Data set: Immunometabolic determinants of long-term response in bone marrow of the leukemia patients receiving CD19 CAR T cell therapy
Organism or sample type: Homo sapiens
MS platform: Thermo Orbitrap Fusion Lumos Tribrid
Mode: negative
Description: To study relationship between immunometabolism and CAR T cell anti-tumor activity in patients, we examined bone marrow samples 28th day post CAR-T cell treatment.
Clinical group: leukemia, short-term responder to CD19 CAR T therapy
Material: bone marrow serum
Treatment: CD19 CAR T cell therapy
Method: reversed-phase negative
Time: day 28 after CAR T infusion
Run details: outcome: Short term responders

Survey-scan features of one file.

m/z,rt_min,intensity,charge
161.0456,14.11,2.0e5,-
229.8743,14.15,3.1e5,-
315.8641,14.18,8.0e5,-
206.9727,14.35,1.1e6,-
178.9779,14.35,7.0e5,-
344.8668,14.35,3.1e5,1
152.9786,14.35,1.8e5,-
154.9466,14.40,3.3e5,-
383.8515,14.40,2.8e5,-
115.9208,14.44,6.4e5,1
230.9560,14.60,2.1e5,-
256.9552,14.62,3.1e5,-
158.9786,14.71,3.2e5,-
116.9472,14.72,2.7e5,-
352.8746,14.72,2.1e5,1
114.9517,14.73,8.7e5,-
257.8193,14.73,2.0e5,-
142.9466,14.74,5.2e5,-
144.9424,14.75,3.5e5,-
278.8741,14.75,3.3e5,-
221.8425,14.75,2.0e5,-
202.9133,14.76,4.0e5,-
188.9077,14.76,3.9e5,-
196.9412,14.79,9.5e5,-
197.9403,14.79,9.0e5,-
200.9332,14.79,6.6e5,-
248.9189,14.79,6.5e5,-
199.9363,14.79,5.8e5,-
334.9115,14.79,2.2e5,-
266.9238,14.79,1.6e5,-
219.8455,14.82,2.9e5,-
160.8422,14.83,2.7e5,-
328.8946,14.83,2.2e5,-
255.8223,14.83,2.1e5,-
171.9412,14.85,2.5e5,-
162.8935,14.85,1.7e5,-
162.8392,14.88,2.9e5,-
151.0708,14.90,9.1e5,-
121.0444,14.90,5.5e5,-
152.1169,14.90,3.4e5,-
129.0557,14.90,2.2e5,-
